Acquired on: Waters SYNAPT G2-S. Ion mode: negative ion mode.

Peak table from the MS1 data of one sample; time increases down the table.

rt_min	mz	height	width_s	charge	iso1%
4.75	251.095	3.3e2	23	-	-
4.76	361.149	5.2e3	5	1	19
4.76	387.200	4.7e3	6	1	25
4.76	383.169	1.6e3	6	-	-
4.76	363.164	1.5e3	6	1	27
4.76	381.060	8.5e2	5	-	-
4.76	365.011	8.2e2	12	-	-
4.76	184.097	6.5e2	7	-	-
4.76	238.108	6.0e2	6	-	-
4.76	482.966	4.0e2	7	-	-
4.76	366.037	3.6e2	12	-	-
4.76	251.128	3.2e2	7	-	-
4.79	198.113	2.3e3	6	1	17
4.79	180.912	1.4e3	51	-	-
4.79	247.838	7.3e2	16	-	-
4.79	279.133	5.8e2	5	-	-
4.79	375.164	5.4e2	9	-	-
4.79	232.875	5.4e2	16	-	-
4.79	213.113	3.2e2	8	-	-
4.79	199.996	3.0e2	74	-	-
4.81	447.127	2.0e3	6	1	29
4.81	265.145	9.3e2	6	-	-
4.81	258.170	4.8e2	5	-	-
4.81	248.900	4.7e2	13	-	-
4.81	303.216	4.7e2	4	-	-
4.81	218.905	3.6e2	22	-	-
4.81	285.065	3.0e2	12	-	-
4.83	385.184	2.6e3	8	1	20
4.83	361.185	1.8e3	7	1	17
4.83	343.084	8.9e2	5	-	-
4.83	405.175	8.1e2	6	-	-
4.83	253.144	5.6e2	7	-	-
4.83	316.120	5.3e2	6	-	-
4.83	238.891	4.1e2	18	-	-
4.83	431.226	3.7e2	10	-	-
4.84	347.170	3.5e3	5	1	15
4.84	377.195	2.5e3	5	1	24
4.84	268.037	2.4e3	30	-	-
4.84	365.022	1.4e3	20	-	-
4.84	240.042	6.3e2	21	-	-
4.84	337.121	6.0e2	4	-	-
4.84	459.090	5.0e2	4	-	-
4.84	389.768	3.3e2	7	-	-
4.86	586.120	1.4e3	5	-	-
4.86	421.113	6.7e2	6	-	-
4.86	608.104	6.5e2	5	-	-
4.86	254.856	6.2e2	45	-	-
4.86	306.062	4.6e2	5	-	-
4.88	186.113	3.6e3	5	1	13
4.88	359.115	2.2e3	5	-	-
4.88	365.014	1.3e3	14	-	-
4.88	284.149	1.2e3	5	-	-
4.88	321.154	9.8e2	10	-	-
4.88	473.142	6.1e2	9	-	-
4.88	271.154	5.8e2	7	-	-
4.88	405.211	5.2e2	6	-	-
4.88	261.007	4.1e2	22	-	-
4.88	315.179	3.1e2	8	-	-
4.88	336.003	3.0e2	12	-	-
4.90	211.043	2.7e3	31	-	-
4.90	210.077	8.9e2	5	-	-
4.90	285.170	7.7e2	7	-	-
4.90	347.206	7.5e2	4	-	-
4.90	384.021	6.0e2	5	-	-
4.90	201.113	5.1e2	5	-	-
4.90	629.046	4.6e2	4	-	-
4.90	301.146	4.2e2	6	-	-
4.90	245.859	3.0e2	11	-	-
4.90	241.882	3.0e2	24	-	-
4.91	364.019	3.7e3	27	-	-
4.91	457.136	9.6e2	6	-	-
4.91	524.062	8.5e2	4	-	-
4.91	553.153	8.3e2	3	-	-
4.91	395.167	7.7e2	4	-	-
4.91	531.174	6.8e2	3	-	-
4.91	419.190	6.7e2	6	-	-
4.91	613.081	6.2e2	4	-	-
4.91	638.261	6.1e2	4	-	-
4.91	257.174	6.0e2	4	-	-
4.91	119.035	5.2e2	5	-	-
4.91	607.067	4.8e2	4	-	-
4.91	232.994	4.7e2	30	-	-
4.91	101.024	4.1e2	4	-	-
4.91	529.063	3.7e2	12	-	-
4.91	554.119	3.3e2	10	-	-
4.93	769.356	3.7e3	3	-	-
4.93	323.161	2.5e3	5	-	-
4.93	509.103	1.4e3	6	-	-
4.93	439.158	1.3e3	6	-	-
4.93	515.115	1.3e3	5	1	16
4.93	471.151	1.0e3	6	-	-
4.93	457.155	9.9e2	8	1	16
4.93	473.107	8.6e2	6	-	-
4.93	391.195	8.0e2	9	-	-
4.93	411.165	7.5e2	9	-	-
4.93	113.024	5.6e2	10	-	-
4.93	179.056	5.4e2	5	-	-
4.93	555.101	5.4e2	5	-	-
4.93	503.144	5.3e2	7	-	-
4.93	431.144	4.8e2	5	-	-
4.93	472.100	4.8e2	6	-	-
4.93	509.156	4.1e2	5	-	-
4.93	367.011	3.5e2	23	-	-
4.93	363.180	3.2e2	15	-	-
4.93	299.055	3.0e2	8	-	-
4.95	425.179	4.8e3	6	1	16
4.95	456.155	2.6e3	21	1	20
4.95	381.099	1.6e3	15	1	21
4.95	219.139	1.2e3	6	-	-
4.95	366.014	4.0e2	9	-	-
4.95	405.070	3.9e2	11	-	-
4.95	285.039	3.7e2	43	-	-
4.98	212.046	5.3e2	13	-	-
4.98	372.146	4.3e2	7	-	-
4.98	429.174	4.0e2	22	-	-
4.98	403.158	3.3e2	9	-	-
4.98	289.166	3.2e2	6	-	-
4.99	243.123	2.6e3	6	-	-
4.99	273.170	1.4e3	6	-	-
4.99	444.185	1.2e3	5	-	-
4.99	429.210	9.6e2	7	1	29
4.99	288.125	8.9e2	5	-	-
4.99	204.067	5.5e2	8	-	-
4.99	404.171	4.2e2	12	-	-
4.99	366.019	3.1e2	19	-	-
5.01	361.149	3.8e3	6	-	-
5.01	221.079	2.7e3	5	1	10
5.01	461.069	1.4e3	7	1	32
5.01	319.046	1.0e3	5	-	-
5.01	417.209	8.7e2	5	-	-
5.01	299.022	5.4e2	4	-	-
5.01	332.116	5.0e2	4	-	-
5.01	427.194	4.8e2	10	-	-
5.01	341.026	4.6e2	4	-	-
5.01	265.106	4.5e2	3	-	-
5.01	385.148	4.3e2	17	-	-
5.01	203.069	3.4e2	4	-	-
5.01	237.053	3.3e2	5	-	-
5.03	199.097	2.8e3	5	1	10
5.03	268.155	2.6e3	5	1	16
5.03	223.061	2.1e3	6	1	24
5.03	443.064	1.7e3	5	1	17
5.03	391.102	8.1e2	6	-	-
5.03	483.102	7.4e2	7	-	-
5.03	221.118	6.2e2	7	-	-
5.03	246.076	5.0e2	5	-	-
5.03	507.152	4.8e2	10	-	-
5.03	349.976	4.1e2	4	-	-
5.03	463.122	4.0e2	5	-	-
5.03	315.101	4.0e2	37	-	-
5.03	179.071	3.8e2	6	-	-
5.03	356.992	3.6e2	4	-	-
5.03	357.100	3.4e2	4	-	-
5.03	137.097	3.3e2	7	-	-
5.04	385.184	2.0e3	10	1	26
5.04	383.042	1.6e3	28	-	-
5.04	381.227	5.8e2	5	-	-
5.04	663.260	5.4e2	6	-	-
5.04	435.221	4.4e2	3	-	-
5.04	431.191	3.5e2	9	-	-
5.06	215.107	2.7e3	5	1	26
5.06	379.044	1.0e3	5	-	-
5.06	327.084	7.6e2	4	-	-
5.06	457.075	6.2e2	5	-	-
5.06	425.143	4.1e2	10	-	-
5.06	443.187	3.9e2	14	-	-
5.06	571.200	3.7e2	5	-	-
5.06	432.223	3.2e2	6	-	-
5.08	245.118	1.2e3	4	-	-
5.08	227.107	9.2e2	6	-	-
5.08	286.165	6.7e2	7	-	-
5.08	759.246	4.8e2	6	-	-
5.10	284.150	3.4e3	5	-	-
5.10	409.146	1.3e3	5	-	-
5.10	359.169	8.4e2	5	-	-
5.10	507.113	7.8e2	5	1	14
5.10	347.185	6.9e2	6	-	-
5.10	485.133	4.7e2	5	-	-
5.10	251.129	3.7e2	7	-	-
5.10	257.139	3.6e2	5	-	-
5.11	256.155	3.7e3	7	1	17
5.11	364.995	8.0e2	32	1	24
5.11	393.158	6.9e2	14	1	31
5.11	197.082	6.4e2	5	-	-
5.11	278.879	5.1e2	19	-	-
5.11	196.885	4.5e2	14	-	-
5.11	359.020	3.1e2	26	-	-
5.11	276.086	3.1e2	4	-	-
5.13	323.135	1.3e3	8	-	-
5.13	320.153	1.1e3	5	-	-
5.13	373.094	7.7e2	6	-	-
5.13	288.181	7.6e2	5	-	-
5.13	285.133	7.2e2	6	-	-
5.13	116.928	6.7e2	36	-	-
5.13	521.127	6.1e2	5	-	-
5.13	130.966	5.1e2	29	-	-
5.13	525.265	4.0e2	5	-	-
5.16	347.206	9.1e2	7	-	-
5.16	427.193	7.2e2	7	-	-
5.16	425.178	6.8e2	6	-	-
